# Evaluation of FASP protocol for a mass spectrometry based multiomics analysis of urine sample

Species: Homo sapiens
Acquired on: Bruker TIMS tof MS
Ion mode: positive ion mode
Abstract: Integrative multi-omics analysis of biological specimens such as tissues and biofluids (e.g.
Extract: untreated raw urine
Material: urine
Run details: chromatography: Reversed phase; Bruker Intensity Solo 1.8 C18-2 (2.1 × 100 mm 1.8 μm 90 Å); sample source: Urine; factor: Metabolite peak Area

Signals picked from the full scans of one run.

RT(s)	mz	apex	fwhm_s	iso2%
383	314.155	4.4e3	6	-
383	354.149	3.4e3	5	-
383	382.108	3.3e3	6	-
383	333.076	2.3e3	6	-
383	396.123	1.9e3	6	-
383	262.115	1.8e3	5	-
384	269.055	6.2e3	6	-
384	166.084	5.8e3	6	-
384	251.045	5.1e3	6	-
384	348.233	4.9e3	5	-
384	203.040	4.8e3	6	-
384	318.096	2.7e3	6	-
384	160.094	2.3e3	7	-
384	175.145	1.8e3	5	-
384	350.079	1.8e3	7	-
384	310.160	9.1e3	4	-
384	311.129	5.3e3	6	-
384	330.223	3.7e3	4	-
384	293.055	2.4e3	5	-
384	428.113	2.1e3	7	-
384	198.129	2.0e3	6	-
384	362.212	1.8e3	9	-
385	162.019	5.6e3	6	-
385	279.096	4.5e3	5	18
385	333.046	4.1e3	6	-
385	409.155	3.9e3	15	-
385	180.009	2.6e3	6	-
385	152.068	5.2e3	6	-
385	130.048	3.4e3	7	-
385	309.052	3.4e3	9	-
385	269.109	3.1e3	5	-
385	410.151	2.2e3	4	-
385	453.153	1.8e3	6	-
386	51.022	8.3e3	7	-
386	116.069	3.5e3	17	-
386	227.135	2.9e3	5	-
386	182.061	2.1e3	6	-
386	343.156	1.8e3	6	-
387	135.053	8.1e3	7	-
387	209.125	3.2e3	6	-
387	233.124	2.6e3	9	-
387	195.110	2.5e3	6	-
387	85.027	2.5e3	5	-
387	76.038	2.3e3	7	-
387	61.083	2.1e3	6	-
387	335.062	1.8e3	6	-
387	199.057	1.8e3	7	-
387	207.062	8.4e3	5	-
387	332.129	5.1e3	6	-
387	153.052	4.9e3	7	-
387	327.193	4.2e3	6	-
387	371.260	2.4e3	5	-
387	371.089	2.0e3	6	-
387	349.178	1.9e3	5	-
388	251.135	2.5e3	5	-
388	257.146	5.9e3	6	-
388	334.134	3.6e3	5	-
388	393.241	2.0e3	5	-
388	118.063	1.9e3	6	-
389	146.058	5.2e3	5	-
389	345.233	5.2e3	5	-
389	165.016	1.8e3	6	-
389	401.197	4.9e3	6	-
389	313.080	4.8e3	6	-
389	326.167	4.5e3	10	-
389	290.192	3.7e3	5	-
389	629.712	3.6e3	4	-
389	405.127	3.0e3	9	-
389	212.089	2.3e3	7	-
389	287.193	2.1e3	5	-
389	235.104	1.9e3	6	-
389	345.110	1.7e3	6	-
389	388.119	1.7e3	7	-
390	194.078	9.6e3	7	-
390	565.191	7.0e3	5	-
390	370.108	2.8e3	6	-
390	363.083	2.6e3	6	-
390	480.226	1.8e3	4	-
390	408.181	1.7e3	3	-
391	295.110	9.3e3	5	-
391	261.120	8.7e3	6	-
391	286.135	3.0e3	6	-
391	357.123	2.9e3	6	-
391	392.089	2.4e3	6	-
391	297.137	2.1e3	6	-
391	275.156	1.9e3	6	-
391	89.037	8.2e3	5	-
391	63.022	4.9e3	5	-
391	247.104	2.0e3	10	-
391	353.081	1.9e3	11	-
391	291.168	1.7e3	6	-
392	423.133	9.6e3	9	-
392	61.006	4.4e3	4	-
392	116.047	4.0e3	5	-
392	62.014	3.5e3	4	-
392	147.053	2.5e3	6	-
392	342.185	2.5e3	5	-
392	463.125	2.0e3	10	-
392	318.132	1.9e3	5	-
392	471.286	1.8e3	4	-
392	164.068	4.9e3	7	-
392	260.055	3.1e3	6	-
392	245.182	3.0e3	5	-
392	206.078	2.3e3	6	-
392	199.093	1.8e3	6	-
393	304.077	9.3e3	6	-
393	229.070	7.1e3	6	-
393	322.087	7.0e3	6	-
393	304.207	6.1e3	5	-
393	260.088	6.0e3	6	-
393	222.084	5.0e3	6	-
393	259.096	4.2e3	4	-
393	363.158	3.8e3	6	-
393	205.094	3.3e3	6	-
393	230.076	2.6e3	7	-
393	259.165	2.5e3	7	-
393	286.066	2.3e3	6	-
393	395.089	4.5e3	6	-
393	390.133	4.4e3	6	-
393	208.094	3.2e3	6	-
393	358.199	2.0e3	6	-
393	197.089	1.9e3	8	-
393	169.131	1.9e3	5	-
394	163.036	2.6e3	6	-
394	268.161	2.1e3	4	-
395	143.068	9.3e3	6	-
395	407.215	5.9e3	5	-
395	391.151	4.3e3	9	-
395	255.130	3.8e3	7	-
395	198.129	2.7e3	7	-
395	81.032	2.6e3	8	-
395	286.197	2.2e3	3	-
395	122.025	2.0e3	7	-
395	319.097	7.4e3	7	-
395	433.259	7.4e3	4	-
395	272.089	4.8e3	6	-
395	344.201	3.6e3	6	-
395	250.106	3.0e3	6	-
395	405.181	2.5e3	5	-
395	323.149	2.3e3	5	-
396	310.124	6.0e3	4	-
396	371.139	5.5e3	6	-
396	164.035	5.2e3	6	-
396	451.122	2.8e3	5	-
396	249.119	2.8e3	6	-
396	281.144	1.9e3	5	-
396	440.204	4.2e3	5	-
396	510.158	2.8e3	5	-
396	366.113	2.4e3	6	-
396	285.140	1.7e3	8	-
397	217.094	6.0e3	5	-
397	144.078	4.7e3	5	-
397	359.130	2.2e3	6	-
398	172.037	2.3e3	10	-
398	162.052	8.9e3	7	-
398	356.164	5.0e3	6	-
398	167.068	3.0e3	13	-
398	365.079	2.0e3	14	-
399	340.170	6.9e3	8	-
399	318.223	6.9e3	5	-
399	200.104	5.8e3	5	-
399	360.064	4.8e3	7	-
399	346.192	2.9e3	8	-
399	259.197	1.9e3	6	-
399	211.141	1.8e3	14	-
399	449.101	2.1e3	7	-
400	447.228	2.2e3	7	-
401	280.150	4.5e3	5	-
401	138.064	4.0e3	5	-
401	740.331	3.2e3	4	-
401	480.248	2.3e3	5	-
401	304.044	1.8e3	8	-
401	467.111	9.0e3	6	-
401	372.180	8.3e3	5	-
401	291.082	4.0e3	6	-
401	301.081	3.6e3	6	-
401	320.116	3.5e3	11	-
401	388.248	3.5e3	5	-
401	269.156	3.1e3	5	-
401	72.080	2.8e3	8	-
401	303.137	2.4e3	6	-
401	371.222	2.3e3	6	-
401	393.203	2.1e3	5	-
401	303.096	2.0e3	8	-
401	237.070	1.9e3	9	-
401	489.093	1.8e3	6	-
402	297.176	5.2e3	5	-
402	355.154	3.5e3	6	-
402	223.093	2.6e3	15	-
402	193.046	2.5e3	7	-
402	420.125	2.5e3	5	-
402	382.108	2.5e3	6	-
402	391.094	2.4e3	6	-
402	217.102	1.9e3	5	-
402	369.076	5.2e3	7	-
402	234.054	5.0e3	4	-
402	344.111	2.5e3	3	-
402	327.194	1.8e3	6	-
403	466.222	4.2e3	4	-
403	251.082	2.7e3	5	-
403	356.095	1.8e3	5	-
403	441.143	7.9e3	8	-
403	463.125	3.5e3	6	-
403	227.135	3.4e3	9	-
404	327.082	9.0e3	5	-
404	407.089	8.8e3	7	-
404	177.052	7.9e3	7	-
404	326.191	5.6e3	7	-
404	487.164	4.4e3	6	-
404	311.135	3.3e3	7	-
404	281.095	2.7e3	5	-
404	383.091	2.6e3	7	-
404	293.111	2.3e3	5	-
404	325.121	1.8e3	8	-
404	285.119	1.7e3	16	-
405	431.215	2.9e3	4	-
405	225.070	2.3e3	5	-
405	232.114	2.3e3	9	-
405	361.107	1.9e3	6	-
405	389.211	1.9e3	5	-
405	387.169	1.7e3	3	-
405	239.136	4.1e3	5	-
405	223.141	3.5e3	5	-
405	185.126	3.4e3	6	-
405	346.217	3.1e3	6	-
405	439.212	2.7e3	4	-
405	206.040	2.1e3	8	-
405	453.180	1.8e3	6	-
405	233.080	1.7e3	10	-
405	245.183	1.7e3	7	-
406	185.078	5.9e3	6	-
406	342.186	3.3e3	6	-
406	301.171	2.8e3	5	-
406	427.128	2.5e3	7	-
406	179.067	2.0e3	9	-
406	357.113	1.7e3	3	-
406	193.156	2.5e3	6	-
407	318.222	9.1e3	9	-
407	231.109	4.6e3	5	-
407	385.107	4.5e3	6	-
407	277.115	3.7e3	6	-
407	269.109	3.7e3	6	-
407	149.057	3.1e3	7	-
407	254.097	2.8e3	9	-
407	317.145	2.0e3	5	-
407	191.068	1.7e3	10	-
408	278.138	9.5e3	4	-
408	258.166	5.4e3	4	-
408	192.063	5.3e3	7	-
408	259.105	5.3e3	6	-
408	261.112	3.9e3	5	-
408	445.138	3.8e3	7	-
408	289.033	3.5e3	6	-
408	109.026	3.1e3	7	-
408	408.092	2.4e3	7	-
408	348.102	2.2e3	5	-
408	385.201	2.2e3	6	-
408	367.096	2.2e3	8	-
408	209.041	2.1e3	11	-
408	392.173	2.0e3	6	-
408	257.007	1.8e3	6	-
408	225.058	1.8e3	5	-
408	243.109	4.7e3	4	-
408	387.195	3.4e3	6	-
408	407.182	2.3e3	5	-
408	53.038	2.3e3	14	-
408	211.166	2.2e3	5	-
408	275.137	1.8e3	7	-
409	306.043	5.2e3	5	-
409	184.057	4.3e3	7	-
409	402.227	3.0e3	6	-
409	294.043	4.6e3	5	-
409	175.145	2.8e3	6	-
409	840.978	2.5e3	5	-
409	207.023	2.3e3	6	-
409	430.219	2.1e3	6	-
409	342.063	2.0e3	5	-
410	328.098	4.0e3	6	-
410	394.238	9.1e3	5	-
410	146.058	9.0e3	6	-
410	354.077	3.1e3	7	-
410	152.068	3.0e3	7	-
410	315.150	2.3e3	6	-
410	351.063	1.9e3	5	-
411	221.089	5.8e3	3	-
411	285.080	5.1e3	4	-
411	195.062	4.9e3	3	-
411	157.073	4.6e3	5	-
411	203.078	4.4e3	5	-
411	252.083	4.2e3	7	-
411	302.145	3.8e3	16	-
411	346.192	3.2e3	5	-
411	217.094	3.1e3	5	-
411	360.185	2.9e3	6	-
411	175.084	2.8e3	4	-
411	393.074	2.7e3	3	-
412	244.093	7.8e3	5	-
412	245.089	7.8e3	5	-
412	223.140	4.0e3	5	-
412	215.172	2.8e3	6	-
412	269.145	2.3e3	5	-
412	378.162	2.2e3	5	-
412	229.060	1.9e3	6	-
412	215.122	1.8e3	9	-
413	637.323	7.0e3	4	11
413	470.213	3.0e3	4	-
413	401.136	2.8e3	7	-
413	303.096	2.2e3	8	-
413	324.176	3.5e3	4	-
413	284.088	3.4e3	8	-
413	421.161	3.3e3	6	-
413	428.203	3.1e3	5	-
413	100.074	2.2e3	8	-
413	491.798	2.1e3	3	-
413	314.191	2.0e3	4	-
414	432.274	2.3e3	5	-
414	446.214	2.1e3	4	-
414	734.320	1.8e3	4	-
415	322.127	2.2e3	8	-
415	399.179	1.7e3	6	-
415	266.137	4.0e3	8	-
415	847.244	2.1e3	8	-
416	433.230	5.3e3	4	9
416	416.206	4.0e3	6	-
416	268.122	3.5e3	8	-
416	249.109	2.9e3	9	-
416	102.073	1.8e3	8	-
416	250.093	5.0e3	8	-
416	831.274	3.9e3	8	18
417	583.139	4.1e3	9	-
417	60.080	4.0e3	8	-
417	232.187	5.4e3	4	-
417	202.083	4.2e3	8	-
418	46.064	4.8e3	13	-
418	41.038	4.4e3	9	-
419	130.369	8.9e3	6	-
419	86.095	8.7e3	11	-
419	304.207	3.0e3	5	-
419	553.180	2.5e3	9	-
419	846.240	2.1e3	8	-
419	72.080	2.0e3	12	-
419	65.037	1.9e3	9	-
419	567.168	5.1e3	9	-
419	322.160	4.4e3	4	-
420	956.519	6.7e3	5	-
420	114.064	3.1e3	10	-
420	582.133	2.7e3	10	-
420	270.070	3.8e3	8	-
420	480.179	2.1e3	8	-
420	38.963	1.8e3	10	-
420	372.243	1.7e3	6	-
421	289.135	5.6e3	7	-
421	318.223	4.9e3	5	-
421	311.116	3.9e3	4	-
421	482.116	3.3e3	5	-
421	279.166	3.1e3	5	-
421	132.100	1.9e3	10	-
421	174.110	1.7e3	4	-
421	638.015	4.2e3	5	-
421	498.088	1.8e3	6	-
422	640.276	6.7e3	4	13
422	65.001	5.1e3	7	-
422	74.014	2.9e3	7	-
422	317.165	2.6e3	6	-
422	309.176	2.1e3	5	-
422	395.150	1.9e3	4	-
422	95.048	1.9e3	7	-
422	284.104	1.9e3	6	-
422	389.211	1.9e3	4	-
422	415.037	1.8e3	7	-
423	55.017	3.8e3	5	-
423	249.072	2.6e3	4	-
423	347.158	1.8e3	3	-
423	116.069	9.1e3	7	-
423	626.261	8.2e3	4	11
423	397.065	7.6e3	7	-
423	330.113	5.4e3	6	-
423	154.084	4.2e3	5	-
423	381.106	4.0e3	4	-
423	138.089	2.8e3	6	-
423	257.124	2.7e3	5	-
423	70.064	2.6e3	7	-
423	227.079	1.9e3	6	-
423	287.156	1.9e3	13	-
423	425.101	1.8e3	4	-
424	180.441	9.3e3	4	-
424	399.122	8.6e3	5	-
424	162.052	8.3e3	4	-
424	275.101	5.8e3	6	-
424	226.104	4.6e3	6	-
424	560.143	2.8e3	5	43
424	359.119	2.8e3	5	-
424	356.092	2.6e3	7	-
424	225.119	2.2e3	12	-
424	594.093	2.1e3	5	-
424	399.086	2.0e3	6	-
424	134.058	2.0e3	5	-
424	163.073	1.9e3	5	-
424	383.076	6.8e3	6	-
424	413.036	6.5e3	6	-
